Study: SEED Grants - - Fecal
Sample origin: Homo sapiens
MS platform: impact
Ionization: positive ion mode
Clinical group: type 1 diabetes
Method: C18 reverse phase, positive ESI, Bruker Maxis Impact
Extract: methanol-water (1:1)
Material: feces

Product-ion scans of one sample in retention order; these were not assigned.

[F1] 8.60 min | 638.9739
strong (>30%): 117.094 157.106 175.138 283.274 297.287 305.163 311.301 325.208 331.215 337.115 389.263 447.305 505.348 563.386 621.434 635.448 636.436 637.427
medium (5-30%): 298.287 338.116 390.268 448.305

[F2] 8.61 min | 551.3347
strong (>30%): 551.332
medium (5-30%): 217.108 449.259 451.288 477.256 485.375 495.267 549.385
weak (<5%): 297.285 337.106 338.119 377.205 421.190 423.353 450.270 452.281 478.264 486.374 548.364

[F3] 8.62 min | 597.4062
strong (>30%): 597.406
medium (5-30%): 261.138 297.287 595.410
weak (<5%): 259.125 443.345 485.354 562.404 574.410 574.908 594.405 594.908

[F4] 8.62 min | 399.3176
strong (>30%): 399.319
medium (5-30%): 109.104 397.339
weak (<5%): 396.463

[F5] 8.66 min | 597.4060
strong (>30%): 261.136 595.434 597.412
medium (5-30%): 101.062 297.286 337.114 485.354 538.276 574.901 594.351 594.402 594.915 595.357 595.894

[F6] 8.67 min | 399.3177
strong (>30%): 399.317
medium (5-30%): 109.103 397.340

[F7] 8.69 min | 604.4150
strong (>30%): 604.413
medium (5-30%): 601.397 601.447
weak (<5%): 101.062 261.116 333.213 351.222 365.147 366.142 428.246 601.917 602.420 602.886

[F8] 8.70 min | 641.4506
strong (>30%): 641.452
medium (5-30%): 325.203 337.112 639.457
weak (<5%): 115.078 117.094 133.088 283.268 297.283 305.165 311.303 322.876 338.115 590.407 590.896 604.411 638.414 638.610 638.916 639.618 639.733 639.907

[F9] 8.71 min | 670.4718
strong (>30%): 670.474
weak (<5%): 117.093 175.136 365.141 447.308 634.434 640.448 640.946 667.360 667.407 667.525 667.904 667.958 668.405 668.460 668.525 668.935

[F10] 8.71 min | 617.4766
strong (>30%): 617.474
medium (5-30%): 476.002 478.000 540.020 558.033 615.432
weak (<5%): 269.941 290.932 317.180 331.964 351.963 393.979 395.976 411.992 413.988 415.981 456.002 541.014 602.044 614.437 614.479 615.910

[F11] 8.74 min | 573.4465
strong (>30%): 573.447
medium (5-30%): 337.113 571.430
weak (<5%): 261.115 338.116 365.147 460.828 570.382 570.435 571.391 571.876

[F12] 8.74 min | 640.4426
strong (>30%): 640.442
medium (5-30%): 283.267 311.298 325.207 337.112 637.413 637.518 638.390 638.455
weak (<5%): 305.163 485.351 590.416 590.902 604.407 605.412 637.929 638.634 638.933

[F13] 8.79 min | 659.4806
strong (>30%): 117.094 175.137 233.182 389.261 447.303 505.348 563.389 621.434 657.504
medium (5-30%): 115.079 157.104 186.128 255.161 305.163 313.204 331.218 448.305 506.356 564.393 622.430 626.428 656.451

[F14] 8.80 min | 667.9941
strong (>30%): 81.032 117.094 157.109 175.138 186.126 233.178 309.287 311.302 313.205 331.216 365.139 389.257 407.211 447.302 505.346 506.354 563.391 621.437 664.485 665.472 665.505 666.452

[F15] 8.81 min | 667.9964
strong (>30%): 117.094 157.107 175.138 186.127 309.286 311.299 313.203 389.258 447.304 505.345 563.392 621.434 664.478 665.446 665.503
medium (5-30%): 233.183 331.211 407.212 506.349 664.637 666.471

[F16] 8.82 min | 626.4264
strong (>30%): 623.048 626.426
medium (5-30%): 541.021 624.046
weak (<5%): 479.001 603.426 603.922 623.387 623.440 623.741 623.873

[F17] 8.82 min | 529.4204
strong (>30%): 529.420
medium (5-30%): 527.365 527.409
weak (<5%): 526.421

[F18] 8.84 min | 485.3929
strong (>30%): 485.392
medium (5-30%): 483.355
weak (<5%): 360.859 466.405 482.369 483.288

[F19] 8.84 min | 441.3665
strong (>30%): 441.365
medium (5-30%): 438.356 439.364
weak (<5%): 425.352

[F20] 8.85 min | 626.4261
strong (>30%): 623.048 626.428
medium (5-30%): 541.023 623.400 623.442 623.932 624.049
weak (<5%): 624.421

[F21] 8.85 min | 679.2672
strong (>30%): 337.113 365.144
medium (5-30%): 338.118 366.148 675.968 676.480 677.463
weak (<5%): 367.150

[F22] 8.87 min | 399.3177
strong (>30%): 399.317
medium (5-30%): 397.339

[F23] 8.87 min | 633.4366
strong (>30%): 633.437
medium (5-30%): 226.956 630.427 631.440
weak (<5%): 158.968 337.113 608.057 608.394 608.721 630.478 630.934 631.878

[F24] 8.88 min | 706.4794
strong (>30%): 365.144 670.472 670.975 703.531 706.482
medium (5-30%): 158.967 183.035 226.957 366.145 511.306 669.464 669.975 671.478 671.976 681.435 681.763 703.397 704.407 704.543
weak (<5%): 117.092 229.044 261.112

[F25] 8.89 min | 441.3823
strong (>30%): 441.383
medium (5-30%): 287.243
weak (<5%): 95.088 121.105 123.120 135.083 135.119 137.135 147.120 149.099 149.137 163.116 177.168 189.169 191.182 215.186 233.194 235.173 288.248 423.370 438.354 439.357

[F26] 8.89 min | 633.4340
strong (>30%): 633.437
medium (5-30%): 158.968 226.956 630.432 631.436
weak (<5%): 90.981 101.063 333.201 520.791 598.428 608.047 608.397 608.732 630.924

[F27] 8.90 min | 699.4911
strong (>30%): 699.495
medium (5-30%): 459.338 696.456 697.480 697.980
weak (<5%): 117.093 133.089 158.969 226.956 261.115 311.302 312.303 349.193 460.340 493.296 669.458 669.972 670.473 695.983 696.116 696.793 696.974

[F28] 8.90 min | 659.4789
strong (>30%): 655.944 656.447 657.505 659.478
medium (5-30%): 115.077 175.139 305.162 309.288 311.298 387.251 447.299 521.347 563.392 637.410 637.751 638.416 656.946
weak (<5%): 311.199 503.329 619.409 656.281

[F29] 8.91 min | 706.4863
strong (>30%): 703.516 704.519 706.485
medium (5-30%): 365.145 669.467 670.475
weak (<5%): 226.958 669.967

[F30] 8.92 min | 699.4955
strong (>30%): 699.495
weak (<5%): 117.095 157.125 175.136 186.128 226.957 261.118 311.301 337.112 349.191 389.268 459.335 460.339 563.395 652.421 669.465 695.953 696.118 696.460 696.973 697.482 697.975

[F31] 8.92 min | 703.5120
strong (>30%): 699.997 700.498 703.514
medium (5-30%): 365.144 699.497 700.998 701.523
weak (<5%): 226.956

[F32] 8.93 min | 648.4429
strong (>30%): 337.112
medium (5-30%): 338.117 645.454 645.507 646.509 648.443
weak (<5%): 645.956

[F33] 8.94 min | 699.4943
strong (>30%): 699.495
weak (<5%): 117.093 157.107 175.136 226.959 311.301 349.186 447.303 505.347 621.431 696.471 697.476 697.982

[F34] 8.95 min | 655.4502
strong (>30%): 655.449
medium (5-30%): 311.299 337.113 338.116 339.120 632.441 652.090 652.423 652.758 653.451
weak (<5%): 115.081 305.163 620.443 632.949 633.446 651.924 652.947 653.089 653.348

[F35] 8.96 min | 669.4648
strong (>30%): 669.464
medium (5-30%): 143.108 325.209 365.146 623.069 633.938 666.460 666.512 666.763 667.097 667.476 667.764
weak (<5%): 158.965 620.415 666.409 666.962 667.915

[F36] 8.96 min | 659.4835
strong (>30%): 655.950 656.455 657.506 659.484
medium (5-30%): 305.166 632.949 637.414 655.448 656.951

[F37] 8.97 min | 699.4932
strong (>30%): 699.494
weak (<5%): 117.093 175.138 311.300 389.259 447.302 563.388 697.479

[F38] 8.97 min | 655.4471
strong (>30%): 655.448
medium (5-30%): 337.112 338.116 632.448 652.429 653.449
weak (<5%): 87.047 305.167 311.299 338.076 339.119 603.426 608.738 619.932 632.947 633.434 637.403 637.748 652.085 652.761 652.944 653.100

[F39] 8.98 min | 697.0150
strong (>30%): 117.093 157.108 175.137 186.129 233.180 311.299 313.206 331.219 389.257 447.300 505.348 506.343 563.392 621.435 679.473 693.472 694.470 695.477
medium (5-30%): 255.160 337.111 371.248 664.458

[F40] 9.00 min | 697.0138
strong (>30%): 117.093 175.137 233.181 331.213 389.261 447.304 448.309 505.347 563.396 621.430 679.478 693.475 694.479 695.480
medium (5-30%): 157.106 506.350 564.386

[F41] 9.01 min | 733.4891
strong (>30%): 699.495 699.996 700.494
medium (5-30%): 701.003 701.506 730.532 731.538
weak (<5%): 698.481 698.975 707.480

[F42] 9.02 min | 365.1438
strong (>30%): 365.144
medium (5-30%): 90.979 158.966 243.104
weak (<5%): 161.025 226.953 300.890

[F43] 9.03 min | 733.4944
strong (>30%): 699.494 699.997 700.496
medium (5-30%): 698.490 698.990 700.996 729.536 730.534 731.474 731.542
weak (<5%): 702.473

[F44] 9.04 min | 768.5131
strong (>30%): 768.512
medium (5-30%): 226.956 699.492 700.002 765.526
weak (<5%): 166.096 337.110 337.315 700.489 765.438 766.005 766.516

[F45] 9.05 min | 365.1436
strong (>30%): 365.144
medium (5-30%): 90.978 158.968 226.956 243.101 300.894
weak (<5%): 282.887

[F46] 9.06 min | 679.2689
strong (>30%): 337.112 365.144 677.463
medium (5-30%): 338.114 366.147 675.965 676.469
weak (<5%): 642.944 676.958

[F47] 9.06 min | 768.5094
strong (>30%): 768.511
medium (5-30%): 226.956 699.492
weak (<5%): 85.101 133.087 158.966 337.112 700.000 735.493 736.005 736.508 764.828 765.020 765.406 765.515 765.550 766.013 766.530

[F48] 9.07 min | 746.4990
strong (>30%): 746.499
medium (5-30%): 743.535
weak (<5%): 133.089 144.080 177.116 184.074 226.956 393.217 419.238 698.492 742.987 744.013 744.504

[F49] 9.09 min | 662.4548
strong (>30%): 662.457
medium (5-30%): 309.289 311.301 365.144 658.946 659.446 659.519 660.456 660.524
weak (<5%): 101.062 310.286 312.304 320.871 337.118 345.184 500.819 599.446 659.762 659.947 660.094 660.948

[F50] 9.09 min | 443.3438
strong (>30%): 443.343
medium (5-30%): 133.107 135.118 149.134 440.372 441.331
weak (<5%): 121.100 161.137 259.037 405.361

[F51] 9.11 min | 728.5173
strong (>30%): 728.515
medium (5-30%): 724.987 725.486 725.986
weak (<5%): 117.093 599.433 698.487 699.484 724.488 726.488 726.982

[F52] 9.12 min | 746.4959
strong (>30%): 746.501
medium (5-30%): 743.531
weak (<5%): 133.088 158.967 177.117 337.118 393.216 680.453 698.999 743.460 744.017 744.480 744.524

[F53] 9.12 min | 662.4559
strong (>30%): 658.943 659.449 662.456
medium (5-30%): 101.061 309.283 311.300 659.518 659.949 660.457 660.520
weak (<5%): 158.967 226.951 312.305 337.116 599.430 658.432 659.326

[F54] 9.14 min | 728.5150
strong (>30%): 728.515
medium (5-30%): 724.985 725.488
weak (<5%): 117.094 233.180 389.260 447.299 563.391 679.482 724.485 725.992 726.493 727.004

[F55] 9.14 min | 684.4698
strong (>30%): 684.469
medium (5-30%): 680.958 681.459 681.962
weak (<5%): 87.046 337.111 365.143 366.148 367.147 447.305 475.301 621.441 648.960 661.468 661.979 662.467 680.449 680.881 681.367 682.468

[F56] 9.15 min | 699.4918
strong (>30%): 699.493
medium (5-30%): 226.957 696.468 697.481 697.978
weak (<5%): 117.093 133.087 158.964 177.116 265.268 313.210 662.460 663.475 696.976

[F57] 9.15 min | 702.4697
strong (>30%): 698.987 699.494 699.994 700.496 702.471
medium (5-30%): 226.953 365.145

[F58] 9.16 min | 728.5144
strong (>30%): 728.515
weak (<5%): 117.094 175.137 389.258 447.303 505.341 679.474 724.481 724.984 725.486 725.990 726.489

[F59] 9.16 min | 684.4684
strong (>30%): 684.470
medium (5-30%): 680.959 681.460
weak (<5%): 87.045 157.126 338.115 366.155 367.151 389.264 661.463 661.970 662.471 681.962 682.420 682.472

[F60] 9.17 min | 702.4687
strong (>30%): 699.496 699.995 702.469
medium (5-30%): 226.956 365.145 698.985 700.498

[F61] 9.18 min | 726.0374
strong (>30%): 724.483
medium (5-30%): 117.093 157.107 175.137 186.129 233.180 331.214 389.258 447.304 505.346 563.389 621.433 679.476 723.406
weak (<5%): 157.124 723.502

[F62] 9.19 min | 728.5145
strong (>30%): 728.515
weak (<5%): 117.093 389.261 447.301 505.345 563.389 621.433 679.472 724.985 725.484 725.988

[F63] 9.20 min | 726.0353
strong (>30%): 724.484
medium (5-30%): 117.094 157.107 175.135 186.129 233.179 313.205 331.216 389.258 447.303 505.346 506.345 563.388 621.433 679.473 723.412 723.508
weak (<5%): 157.125
